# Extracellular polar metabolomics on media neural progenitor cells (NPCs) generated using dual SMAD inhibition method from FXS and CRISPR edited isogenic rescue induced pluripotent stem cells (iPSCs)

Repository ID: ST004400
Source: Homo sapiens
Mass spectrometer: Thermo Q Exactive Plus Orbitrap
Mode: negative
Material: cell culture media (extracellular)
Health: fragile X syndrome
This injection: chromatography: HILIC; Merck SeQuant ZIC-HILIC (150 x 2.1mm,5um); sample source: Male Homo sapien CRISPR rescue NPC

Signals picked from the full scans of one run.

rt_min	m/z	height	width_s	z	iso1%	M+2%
10.77	485.134	7.8e4	10	1	26	-
10.77	418.908	7.3e4	4	-	-	-
10.77	167.057	6.7e4	29	-	-	-
10.77	499.150	6.6e4	35	1	30	-
10.78	340.931	1.4e5	4	-	-	-
10.78	289.949	6.6e4	9	1	22	-
10.80	81.044	7.1e5	9	-	-	-
10.80	108.019	6.8e5	6	-	-	-
10.80	82.040	5.5e5	9	-	-	-
10.80	124.050	5.1e5	10	-	-	-
10.80	172.062	4.9e5	6	-	-	-
10.80	110.035	4.3e5	16	-	-	-
10.80	198.078	4.3e5	6	-	-	-
10.80	149.046	4.2e5	16	-	-	-
10.80	202.073	4.2e5	7	-	-	-
10.80	160.051	3.6e5	10	-	-	-
10.80	146.035	3.3e5	20	-	-	-
10.80	138.066	3.0e5	58	-	-	-
10.80	164.046	2.9e5	10	-	-	-
10.80	119.024	2.7e5	29	-	-	-
10.80	152.045	2.4e5	7	-	-	-
10.80	120.019	2.4e5	6	-	-	-
10.80	94.003	2.4e5	7	-	-	-
10.80	134.071	2.3e5	6	-	-	-
10.80	174.066	2.2e5	6	-	-	-
10.80	212.094	2.1e5	6	-	-	-
10.80	135.030	2.1e5	4	-	-	-
10.80	133.059	1.8e5	7	-	-	-
10.80	228.089	1.7e5	4	-	-	-
10.80	140.045	1.5e5	12	-	-	-
10.80	199.062	1.5e5	6	-	-	-
10.80	230.104	1.4e5	3	-	-	-
10.80	135.019	1.4e5	9	-	-	-
10.80	191.057	1.4e5	10	-	-	-
10.80	135.066	1.4e5	19	-	-	-
10.80	84.019	1.3e5	7	-	-	-
10.80	98.034	1.3e5	6	-	-	-
10.80	262.953	1.3e5	6	-	-	-
10.80	165.077	1.3e5	9	-	-	-
10.80	158.071	1.2e5	17	-	-	-
10.80	96.055	1.2e5	53	-	-	-
10.80	191.093	1.2e5	10	-	-	-
10.80	155.035	1.2e5	6	-	-	-
10.80	104.024	1.2e5	7	-	-	-
10.80	241.084	1.2e5	6	-	-	-
10.80	151.061	1.1e5	6	-	-	-
10.80	176.082	1.1e5	9	-	-	-
10.80	76.003	1.1e5	6	-	-	-
10.80	147.055	1.1e5	12	-	-	-
10.80	240.089	1.0e5	5	-	-	-
10.80	110.043	1.0e5	16	-	-	-
10.80	213.078	9.5e4	9	-	-	-
10.80	118.003	8.8e4	27	-	-	-
10.80	227.104	8.7e4	6	-	-	-
10.80	132.037	8.7e4	75	-	-	-
10.80	79.029	8.5e4	6	-	-	-
10.80	126.018	7.9e4	26	-	-	-
10.80	141.066	7.7e4	29	-	-	-
10.80	178.072	7.6e4	6	-	-	-
10.80	227.068	7.5e4	4	-	-	-
10.80	131.044	7.4e4	9	-	-	-
10.80	239.068	7.2e4	4	-	-	-
10.80	251.105	7.1e4	6	-	-	-
10.80	103.998	7.0e4	16	-	-	-
10.80	181.050	6.9e4	23	-	-	-
10.80	269.116	6.8e4	6	-	-	-
10.80	222.078	6.1e4	4	-	-	-
10.80	348.903	3.7e5	4	1	17	10
10.80	330.892	2.7e5	4	1	22	16
10.80	312.894	9.1e4	20	-	-	-
10.80	426.880	6.7e4	4	-	-	-
10.84	91.029	3.2e5	7	-	-	-
10.84	94.976	2.0e5	10	-	-	-
10.84	94.971	1.3e5	10	-	-	-
10.84	152.917	1.0e5	16	-	-	-
10.84	163.049	8.7e4	10	-	-	-
10.84	179.034	7.1e4	56	-	-	-
10.87	139.969	2.3e5	9	-	-	-
10.87	118.050	7.1e4	9	-	-	-
10.87	316.861	6.0e4	12	-	-	-
10.89	176.916	2.1e5	10	-	-	-
10.89	136.939	1.8e5	20	-	-	-
10.89	434.813	1.1e5	12	1	27	-
10.89	81.952	9.5e4	10	-	-	-
10.89	154.050	6.8e4	37	-	-	-
10.90	259.839	6.6e4	10	-	-	-
10.92	236.883	4.0e5	7	-	-	-
10.92	118.941	3.8e5	22	-	-	-
10.92	314.864	2.9e5	13	1	13	-
10.92	138.964	1.8e5	9	-	-	-
10.92	254.894	1.8e5	9	-	-	-
10.92	336.859	1.8e5	13	-	-	-
10.92	238.879	8.2e4	17	-	-	-
10.92	450.791	6.7e4	10	-	-	-
10.92	152.034	6.2e4	19	-	-	-
10.92	97.180	6.1e4	10	-	-	-
10.94	216.909	8.1e5	14	-	-	-
10.94	97.958	6.0e5	14	-	-	-
10.94	176.933	5.7e5	14	-	-	-
10.94	94.992	4.9e5	6	-	-	-
